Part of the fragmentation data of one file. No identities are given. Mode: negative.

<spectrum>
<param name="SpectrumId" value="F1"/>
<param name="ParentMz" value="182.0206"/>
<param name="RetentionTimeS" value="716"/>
<x>62.959 78.956 136.960 138.976 140.006</x>
<rel>21 1000 42 21 42</rel>
</spectrum>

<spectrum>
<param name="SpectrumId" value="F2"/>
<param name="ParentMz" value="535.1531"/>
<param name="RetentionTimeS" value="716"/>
<x>72.994 89.021 103.001 113.020 131.033 175.019 193.033</x>
<rel>55 74 79 248 132 27 1000</rel>
</spectrum>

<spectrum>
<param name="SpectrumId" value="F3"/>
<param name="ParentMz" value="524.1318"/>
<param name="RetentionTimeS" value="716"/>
<x>78.956 138.977 182.018</x>
<rel>40 28 1000</rel>
</spectrum>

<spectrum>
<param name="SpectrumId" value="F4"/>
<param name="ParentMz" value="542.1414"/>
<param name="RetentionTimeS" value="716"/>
<x>78.956 182.018 200.029</x>
<rel>37 1000 764</rel>
</spectrum>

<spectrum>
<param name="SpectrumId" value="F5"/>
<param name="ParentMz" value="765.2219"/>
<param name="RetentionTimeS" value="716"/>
<x>141.022 143.029 155.028 161.040 171.023 183.021 197.040 201.033 221.067 225.033 243.040 261.052 285.056 303.064 327.061 341.096 345.069 363.080 405.098 423.107 465.122 525.125 585.157</x>
<rel>35 70 52 52 52 70 35 35 52 88 278 115 35 1000 35 35 52 88 52 70 52 35 115</rel>
</spectrum>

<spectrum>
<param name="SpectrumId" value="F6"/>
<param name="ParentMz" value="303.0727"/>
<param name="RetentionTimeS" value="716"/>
<x>44.997 59.010 73.025 83.007 85.026 97.995 101.019 111.041 145.048 150.995 157.102 213.118 243.043</x>
<rel>197 1000 598 197 402 172 803 197 172 402 172 172 172</rel>
</spectrum>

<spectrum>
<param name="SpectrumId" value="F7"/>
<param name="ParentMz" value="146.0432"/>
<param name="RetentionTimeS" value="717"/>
<x>41.998 61.987 61.993</x>
<rel>1000 490 1000</rel>
</spectrum>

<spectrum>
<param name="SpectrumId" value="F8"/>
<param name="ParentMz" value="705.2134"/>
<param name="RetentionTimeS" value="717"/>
<x>195.015 213.035 225.031 234.009 243.042 273.054 285.048 299.072 303.069 342.972 345.072 363.062 363.088 368.070 380.988 388.197 405.101 423.118 465.112 525.147 585.147 705.205</x>
<rel>41 36 83 36 207 83 166 36 521 36 207 124 1000 36 83 36 124 83 207 83 166 83</rel>
</spectrum>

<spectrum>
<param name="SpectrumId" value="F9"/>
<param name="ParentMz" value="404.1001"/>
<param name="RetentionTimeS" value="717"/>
<x>61.986</x>
<rel>1000</rel>
</spectrum>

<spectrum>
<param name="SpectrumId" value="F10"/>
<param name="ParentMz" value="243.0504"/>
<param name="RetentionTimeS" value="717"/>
<x>43.017 55.020 58.006 59.013 68.992 71.011 85.023 87.008 97.997</x>
<rel>86 37 42 477 42 1000 86 86 42</rel>
</spectrum>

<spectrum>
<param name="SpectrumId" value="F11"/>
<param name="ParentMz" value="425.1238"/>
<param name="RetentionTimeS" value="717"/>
<x>61.987 78.957 85.030 113.022 165.017 213.007 221.073 234.012 243.049 272.065</x>
<rel>1000 288 288 329 288 288 671 288 671 288</rel>
</spectrum>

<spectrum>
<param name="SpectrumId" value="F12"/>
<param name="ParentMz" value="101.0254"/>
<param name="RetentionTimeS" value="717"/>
<x>60.990</x>
<rel>1000</rel>
</spectrum>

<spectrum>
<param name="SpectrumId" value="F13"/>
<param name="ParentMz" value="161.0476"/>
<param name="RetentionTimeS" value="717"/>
<x>41.001 43.019 44.997 51.024 55.014 59.010 60.992 69.031 71.012 73.026 79.019</x>
<rel>1000 1000 745 245 500 500 500 245 745 1000 745</rel>
</spectrum>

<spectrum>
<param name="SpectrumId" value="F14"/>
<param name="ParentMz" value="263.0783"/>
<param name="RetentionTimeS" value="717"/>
<x>56.998 59.012 71.008 73.025 85.022 85.026 89.017 89.023 99.003 101.019</x>
<rel>26 1000 89 89 29 89 29 119 29 60</rel>
</spectrum>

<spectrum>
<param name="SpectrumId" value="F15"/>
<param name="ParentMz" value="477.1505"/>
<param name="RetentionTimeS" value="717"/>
<x>59.011 75.007 135.027 295.093</x>
<rel>23 53 1000 23</rel>
</spectrum>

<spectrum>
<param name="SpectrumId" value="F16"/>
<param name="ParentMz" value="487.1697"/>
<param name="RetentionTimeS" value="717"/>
<x>59.011 71.008 89.021 101.022 119.029 127.050 145.060 161.040 179.055 205.053 221.061 243.047</x>
<rel>50 50 67 67 34 67 1000 67 67 50 67 50</rel>
</spectrum>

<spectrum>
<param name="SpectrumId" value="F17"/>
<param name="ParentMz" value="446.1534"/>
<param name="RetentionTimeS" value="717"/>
<x>89.021 101.018 101.022 102.999 104.032 143.032 161.042 179.053 221.056</x>
<rel>84 51 84 34 1000 34 120 51 51</rel>
</spectrum>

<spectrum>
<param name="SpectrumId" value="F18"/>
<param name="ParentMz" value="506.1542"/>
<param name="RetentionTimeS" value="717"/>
<x>59.014 61.985 62.990 78.956 89.021 101.019 113.025 119.036 161.046 164.009 164.034 179.051 221.069</x>
<rel>35 588 70 35 87 70 52 52 87 87 1000 70 87</rel>
</spectrum>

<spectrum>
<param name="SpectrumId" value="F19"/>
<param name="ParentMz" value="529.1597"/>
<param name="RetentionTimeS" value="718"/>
<x>71.014 73.031 113.016 119.032 149.053 157.031 169.029 187.042 193.028 205.047 211.041 247.055 289.070 319.085 367.091 401.700 439.128 469.133 527.487</x>
<rel>172 402 197 402 172 598 598 598 172 803 172 402 197 172 197 172 402 1000 197</rel>
</spectrum>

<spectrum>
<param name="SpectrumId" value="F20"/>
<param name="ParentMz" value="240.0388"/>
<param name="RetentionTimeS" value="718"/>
<x>41.999 74.985 83.025 98.031 98.039 110.037 120.991 149.003 177.018 224.025</x>
<rel>1000 329 329 329 671 329 329 329 288 329</rel>
</spectrum>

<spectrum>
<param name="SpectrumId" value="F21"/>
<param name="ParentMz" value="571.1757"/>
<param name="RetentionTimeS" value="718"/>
<x>85.031 99.040 143.027 143.032 154.060 157.008 157.133 205.049 228.986 228.993 229.118 247.057 289.061 289.073 331.075 350.953 391.091 409.087 409.138 511.127 535.142</x>
<rel>245 214 245 500 500 745 214 745 245 1000 1000 500 500 1000 245 214 245 245 500 745 500</rel>
</spectrum>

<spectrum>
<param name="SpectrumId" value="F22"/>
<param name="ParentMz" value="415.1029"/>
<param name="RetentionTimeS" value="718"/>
<x>59.009 61.988 71.015 72.988 89.020 194.937</x>
<rel>500 1000 245 745 245 214</rel>
</spectrum>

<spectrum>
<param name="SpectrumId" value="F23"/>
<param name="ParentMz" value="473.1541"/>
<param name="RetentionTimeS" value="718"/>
<x>59.012 113.022 117.021 131.042 143.032 161.037 179.051 221.063 294.889</x>
<rel>135 68 68 1000 33 68 68 135 29</rel>
</spectrum>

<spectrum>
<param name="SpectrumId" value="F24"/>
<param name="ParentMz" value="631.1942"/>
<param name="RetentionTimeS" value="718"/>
<x>161.037 187.041 198.992 205.046 229.053 263.073 289.082 349.091 425.997 433.098 469.118 511.153 571.167 629.172</x>
<rel>245 500 245 745 214 500 500 1000 214 500 500 214 1000 245</rel>
</spectrum>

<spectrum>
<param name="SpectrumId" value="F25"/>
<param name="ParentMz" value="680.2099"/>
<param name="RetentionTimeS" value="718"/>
<x>73.029 152.992 161.038 173.081 183.021 237.036 252.996 279.017 295.021 303.062 402.018 415.048 457.027 644.065</x>
<rel>214 245 245 214 500 214 245 214 500 1000 214 245 214 214</rel>
</spectrum>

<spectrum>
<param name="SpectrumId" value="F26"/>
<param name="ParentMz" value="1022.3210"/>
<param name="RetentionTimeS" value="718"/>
<x>315.035 341.090 363.083 423.127 444.004 525.137 535.090 549.113 585.143 631.970 650.579 680.079 705.209 771.216 782.242 820.157 842.279 939.226 962.297</x>
<rel>428 490 490 490 428 490 428 490 490 428 490 490 1000 428 1000 428 490 428 490</rel>
</spectrum>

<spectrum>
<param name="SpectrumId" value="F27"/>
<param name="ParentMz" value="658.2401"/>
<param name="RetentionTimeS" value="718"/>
<x>73.024 101.022 143.031 161.046 179.049 221.075 242.079 281.093 328.098 478.135</x>
<rel>35 143 71 1000 143 35 350 35 35 35</rel>
</spectrum>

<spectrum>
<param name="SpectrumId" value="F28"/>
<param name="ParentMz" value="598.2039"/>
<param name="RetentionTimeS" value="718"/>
<x>77.089 89.020 97.026 101.022 133.043 154.053 161.042 179.046 185.010 221.053 242.077 538.286</x>
<rel>121 139 139 422 139 139 1000 283 121 139 283 121</rel>
</spectrum>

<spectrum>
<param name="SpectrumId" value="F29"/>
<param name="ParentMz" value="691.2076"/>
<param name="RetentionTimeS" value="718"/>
<x>169.031 179.057 188.053 205.049 221.071 367.105 409.116 493.133 511.144 529.148 631.173 631.219 689.018 691.203</x>
<rel>5 13 5 13 5 15 16 10 7 10 16 7 13 1000</rel>
</spectrum>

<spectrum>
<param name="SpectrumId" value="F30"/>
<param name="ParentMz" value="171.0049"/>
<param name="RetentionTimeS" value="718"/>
<x>65.035 78.957 152.987</x>
<rel>38 1000 38</rel>
</spectrum>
